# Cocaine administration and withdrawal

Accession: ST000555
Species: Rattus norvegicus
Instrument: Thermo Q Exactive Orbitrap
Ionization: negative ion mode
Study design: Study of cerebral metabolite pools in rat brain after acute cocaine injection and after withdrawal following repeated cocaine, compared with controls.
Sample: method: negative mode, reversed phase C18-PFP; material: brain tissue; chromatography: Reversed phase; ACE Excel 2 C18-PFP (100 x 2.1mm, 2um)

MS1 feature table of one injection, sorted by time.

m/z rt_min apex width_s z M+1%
594.7 6.06 6.8e3 3 - -
298.3 6.06 6.5e3 4 - -
679.6 6.06 6.3e3 4 - -
856.3 6.07 3.7e4 6 - -
857.4 6.07 3.6e4 20 - -
896.1 6.07 3.3e4 12 - -
596.5 6.07 1.2e4 2 - -
984.9 6.07 1.0e4 4 - -
361.3 6.07 7.5e3 4 - -
685.1 6.07 7.0e3 1 - -
838.2 6.07 6.5e3 5 - -
387.2 6.07 6.0e3 5 - -
761.6 6.07 3.0e4 9 - -
866.2 6.07 1.2e4 5 1 88
604.8 6.07 9.3e3 7 - -
652.5 6.07 9.0e3 2 - -
671.6 6.07 8.3e3 6 - -
357.2 6.07 7.9e3 3 - -
879.5 6.07 7.3e3 3 - -
899.2 6.08 3.7e4 15 - -
638.2 6.08 2.1e4 2 - -
774.5 6.08 1.7e4 4 - -
971.7 6.08 1.6e4 4 - -
944.1 6.08 1.3e4 9 - -
373.3 6.08 1.2e4 4 - -
670.5 6.08 1.1e4 4 - -
641.2 6.08 1.0e4 2 - -
868.1 6.08 1.0e4 5 - -
335.4 6.08 6.4e3 9 - -
795.7 6.08 6.0e3 6 - -
667.5 6.09 2.6e4 3 - -
351.4 6.09 1.9e4 4 - -
690.0 6.09 1.6e4 8 - -
868.6 6.09 1.5e4 12 - -
980.1 6.09 1.4e4 3 - -
267.4 6.09 1.0e4 2 - -
880.2 6.09 9.7e3 4 - -
533.4 6.09 8.0e3 3 - -
947.3 6.09 7.8e3 5 - -
493.4 6.09 7.5e3 8 - -
385.1 6.09 7.2e3 3 - -
678.8 6.09 6.8e3 4 - -
974.8 6.09 5.9e3 3 - -
389.3 6.09 5.8e3 7 - -
822.4 6.10 3.6e4 21 - -
844.7 6.10 2.7e4 9 - -
759.0 6.10 2.6e4 3 - -
719.7 6.10 1.4e4 6 - -
926.3 6.10 1.3e4 2 - -
955.7 6.10 1.3e4 3 - -
840.7 6.10 1.2e4 2 - -
625.0 6.10 1.0e4 4 - -
706.5 6.10 9.0e3 7 - -
796.6 6.10 8.3e3 5 - -
971.1 6.10 6.2e3 5 - -
895.2 6.10 3.1e4 6 - -
916.1 6.10 2.7e4 6 - -
673.7 6.10 2.5e4 6 - -
897.1 6.10 2.3e4 10 - -
934.0 6.10 1.9e4 4 1 85
910.3 6.10 1.7e4 21 - -
893.2 6.10 1.6e4 9 - -
865.2 6.10 1.5e4 9 - -
792.5 6.10 1.3e4 3 - -
920.7 6.10 1.2e4 11 - -
624.0 6.10 9.4e3 5 - -
708.5 6.10 9.3e3 3 - -
625.5 6.10 7.4e3 2 - -
610.4 6.10 7.3e3 8 - -
895.0 6.11 2.7e4 10 - -
692.1 6.11 2.4e4 3 - -
701.6 6.11 2.2e4 3 1 51
639.1 6.11 2.0e4 5 1 49
912.3 6.11 1.8e4 5 - -
611.9 6.11 1.5e4 3 1 29
451.5 6.11 1.4e4 6 - -
904.3 6.11 1.4e4 6 - -
666.6 6.11 1.2e4 6 - -
921.8 6.11 1.2e4 6 - -
909.5 6.11 1.2e4 9 - -
641.5 6.11 9.5e3 4 1 41
562.7 6.11 8.6e3 4 - -
362.5 6.11 7.1e3 4 - -
744.6 6.11 6.8e3 6 - -
800.3 6.11 6.7e3 3 - -
963.7 6.11 6.2e3 5 - -
651.7 6.11 6.2e3 4 - -
983.2 6.11 6.2e3 3 - -
495.4 6.11 5.7e3 6 - -
675.6 6.12 1.8e4 3 1 58
637.9 6.12 1.8e4 3 - -
929.7 6.12 1.6e4 5 - -
866.6 6.12 1.6e4 5 - -
773.6 6.12 1.5e4 11 - -
905.4 6.12 1.4e4 4 1 61
952.3 6.12 1.4e4 7 - -
771.1 6.12 1.2e4 7 - -
656.7 6.12 1.1e4 4 1 51
423.4 6.12 1.1e4 6 - -
352.4 6.12 8.9e3 5 - -
950.3 6.12 8.6e3 3 - -
733.7 6.12 5.7e3 4 - -
936.4 6.12 1.4e4 2 - -
728.7 6.12 1.1e4 11 - -
842.6 6.12 1.0e4 6 - -
474.7 6.12 1.0e4 1 - -
785.6 6.12 9.9e3 9 1 56
908.4 6.12 9.9e3 11 - -
528.8 6.12 7.6e3 2 - -
534.8 6.12 6.3e3 4 - -
591.9 6.12 6.1e3 6 - -
750.7 6.12 5.9e3 3 - -
789.6 6.13 2.4e4 33 - -
883.3 6.13 2.1e4 3 - -
806.4 6.13 2.0e4 18 - -
790.6 6.13 1.9e4 6 - -
762.8 6.13 1.5e4 2 1 31
966.4 6.13 1.3e4 5 - -
465.5 6.13 1.3e4 6 - -
308.5 6.13 1.2e4 3 - -
716.6 6.13 1.2e4 5 - -
938.7 6.13 1.0e4 2 - -
225.2 6.13 7.9e3 15 - -
720.5 6.13 7.4e3 5 - -
989.0 6.13 5.9e3 4 - -
661.8 6.14 2.5e4 6 - -
829.1 6.14 1.0e4 3 - -
169.1 6.14 7.2e3 8 - -
357.2 6.14 7.2e3 8 - -
745.8 6.14 6.1e3 6 - -
978.9 6.14 1.5e4 7 - -
793.1 6.14 1.2e4 5 - -
984.3 6.14 1.2e4 4 - -
676.8 6.14 1.1e4 3 - -
794.7 6.14 9.8e3 10 - -
742.6 6.14 9.4e3 5 - -
980.6 6.14 8.0e3 4 - -
999.8 6.14 6.5e3 3 - -
925.2 6.15 3.5e4 5 1 62
305.3 6.15 2.9e4 3 1 33
479.6 6.15 1.0e4 4 - -
964.2 6.15 1.0e4 2 1 65
948.2 6.15 7.4e3 5 - -
708.2 6.15 7.3e3 3 - -
678.3 6.15 6.5e3 8 - -
957.6 6.16 3.3e4 6 - -
855.7 6.16 2.8e4 8 - -
393.3 6.16 2.7e4 3 1 35
823.1 6.16 1.7e4 2 - -
904.9 6.16 1.1e4 3 - -
953.1 6.16 1.1e4 5 - -
378.8 6.16 1.1e4 3 - -
829.6 6.16 8.9e3 4 - -
697.5 6.16 6.0e3 3 - -
920.2 6.17 1.3e4 4 - -
986.5 6.17 1.1e4 5 - -
936.3 6.17 1.1e4 4 - -
811.6 6.17 1.0e4 4 - -
691.8 6.17 9.4e3 6 - -
732.7 6.17 9.0e3 6 - -
764.4 6.17 7.9e3 3 - -
579.6 6.17 7.7e3 2 - -
741.6 6.17 7.3e3 2 - -
315.2 6.17 7.1e3 5 - -
977.1 6.17 7.1e3 3 - -
609.4 6.17 6.9e3 2 - -
670.8 6.17 6.8e3 6 - -
715.7 6.17 6.7e3 5 - -
392.6 6.17 2.5e4 6 - -
911.6 6.17 2.2e4 3 - -
807.2 6.17 1.9e4 8 - -
798.8 6.17 1.0e4 3 1 48
812.9 6.17 1.0e4 3 - -
968.7 6.17 8.7e3 4 - -
672.0 6.17 8.3e3 5 - -
682.6 6.17 7.0e3 4 - -
817.6 6.17 6.9e3 3 - -
950.6 6.17 6.7e3 4 - -
751.5 6.17 5.8e3 6 - -
800.9 6.17 5.7e3 8 - -
972.5 6.18 1.6e4 5 - -
594.9 6.18 8.1e3 3 - -
968.1 6.18 8.0e3 4 - -
716.8 6.18 8.0e3 6 - -
369.4 6.18 7.8e3 1 - -
708.7 6.18 6.9e3 4 - -
591.6 6.18 6.7e3 3 - -
804.7 6.18 6.2e3 5 - -
913.6 6.19 2.9e4 5 - -
441.4 6.19 2.2e4 3 1 35
425.3 6.19 1.7e4 4 1 27
867.2 6.19 1.2e4 5 - -
908.8 6.19 1.0e4 4 - -
838.4 6.19 8.4e3 8 - -
937.4 6.19 7.4e3 8 - -
280.4 6.19 6.7e3 3 - -
605.7 6.19 6.2e3 7 - -
531.6 6.19 5.8e3 3 - -
931.2 6.19 3.3e4 2 - -
892.1 6.19 1.8e4 18 - -
686.9 6.19 1.3e4 5 - -
912.9 6.19 1.2e4 7 - -
983.0 6.19 9.7e3 2 - -
786.2 6.19 6.5e3 7 - -
748.6 6.19 6.2e3 6 - -
637.3 6.20 2.6e4 7 - -
959.0 6.20 2.5e4 6 - -
818.6 6.20 2.3e4 6 - -
917.0 6.20 1.7e4 6 - -
918.5 6.20 1.6e4 4 1 66
868.4 6.20 1.1e4 5 - -
635.9 6.20 1.1e4 6 - -
638.9 6.20 1.1e4 4 - -
650.7 6.20 9.4e3 2 - -
360.4 6.20 8.7e3 12 - -
676.1 6.20 8.5e3 4 - -
677.9 6.20 6.8e3 3 1 63
381.4 6.20 6.7e3 3 - -
592.3 6.20 6.1e3 4 - -
902.3 6.21 3.5e4 15 - -
354.7 6.21 2.1e4 4 - -
990.2 6.21 1.1e4 6 1 42
973.7 6.21 9.1e3 4 - -
322.4 6.21 8.6e3 7 - -
842.4 6.21 7.4e3 6 - -
988.7 6.21 7.3e3 4 - -
683.2 6.21 6.0e3 4 - -
623.8 6.21 5.7e3 4 - -
934.4 6.22 1.7e4 7 - -
940.5 6.22 1.4e4 4 - -
807.7 6.22 1.4e4 5 - -
927.3 6.22 1.3e4 12 - -
945.2 6.22 9.0e3 5 - -
866.2 6.22 8.8e3 5 - -
905.3 6.22 8.6e3 5 - -
879.2 6.22 7.6e3 11 - -
983.7 6.22 7.5e3 4 - -
373.6 6.22 7.2e3 3 - -
774.6 6.22 7.0e3 5 - -
742.9 6.22 6.5e3 6 1 75
923.4 6.22 6.2e3 4 - -
398.9 6.22 3.2e4 3 1 17
886.2 6.22 3.1e4 3 - -
942.0 6.22 2.2e4 5 - -
355.1 6.22 1.2e4 4 - -
966.8 6.22 6.8e3 5 - -
917.9 6.23 3.6e4 8 1 49
894.6 6.23 3.4e4 2 - -
957.0 6.23 3.3e4 4 - -
372.7 6.23 1.7e4 3 - -
984.2 6.23 1.5e4 4 - -
924.1 6.23 1.3e4 5 - -
912.1 6.23 1.3e4 5 - -
785.1 6.23 1.1e4 4 - -
939.0 6.23 9.1e3 3 - -
952.4 6.23 9.1e3 3 - -
976.2 6.23 8.4e3 4 - -
978.7 6.24 3.2e4 2 1 58
826.6 6.24 1.7e4 3 - -
941.1 6.24 1.7e4 7 - -
972.8 6.24 1.3e4 3 - -
971.9 6.24 9.7e3 4 - -
922.1 6.24 9.4e3 2 - -
945.9 6.24 8.8e3 3 1 60
772.1 6.24 8.4e3 9 - -
811.3 6.24 7.2e3 3 - -
998.2 6.24 7.0e3 2 1 97
974.6 6.24 6.9e3 4 - -
969.8 6.24 6.0e3 7 - -
954.1 6.25 2.5e4 3 1 92
939.7 6.25 2.4e4 3 - -
893.7 6.25 1.6e4 3 - -
964.0 6.25 1.3e4 3 1 90
994.2 6.25 1.2e4 3 1 51
930.1 6.25 1.1e4 5 - -
892.8 6.25 1.1e4 2 - -
771.5 6.25 9.5e3 3 1 52
844.3 6.25 7.9e3 4 - -
967.7 6.25 7.2e3 6 - -
728.7 6.25 6.7e3 2 - -
980.5 6.25 1.9e4 3 1 76
978.1 6.25 1.2e4 3 - -
962.8 6.25 8.2e3 3 - -
911.2 6.25 7.9e3 4 - -
961.8 6.25 7.9e3 7 - -
984.8 6.25 7.8e3 5 - -
987.8 6.25 6.8e3 2 - -
796.2 6.25 6.2e3 3 - -
970.8 6.26 6.6e3 6 - -
334.7 6.27 2.2e4 5 - -
250.8 6.27 2.0e4 6 - -
370.7 6.27 1.2e4 3 - -
287.0 6.27 9.0e3 5 - -
454.5 6.27 7.2e3 3 - -
348.7 6.27 6.9e3 4 - -
718.9 6.27 5.9e3 3 1 36
356.7 6.28 3.2e4 4 1 8
440.7 6.28 2.6e4 4 1 15
484.6 6.28 2.3e4 4 1 13
145.0 6.28 2.1e4 8 1 11
272.8 6.28 1.8e4 5 - -
228.8 6.28 1.7e4 6 - -
101.0 6.28 1.6e4 10 - -
185.0 6.28 1.5e4 6 - -
506.9 6.28 1.4e4 4 - -
378.7 6.28 1.1e4 4 1 15
612.9 6.28 1.1e4 3 - -
167.0 6.28 9.9e3 6 - -
189.0 6.28 9.6e3 5 1 21
418.7 6.28 8.1e3 2 - -
590.6 6.28 7.6e3 5 1 36
206.7 6.28 6.1e3 4 - -
264.5 6.29 6.8e3 4 - -
334.2 6.29 8.8e3 4 - -
440.0 6.29 8.0e3 4 - -
436.9 6.30 6.2e3 5 - -
267.0 6.33 6.1e3 6 - -
244.9 6.36 6.3e3 5 - -
95.0 6.41 9.9e3 35 - -
279.2 6.67 7.9e3 2 1 32
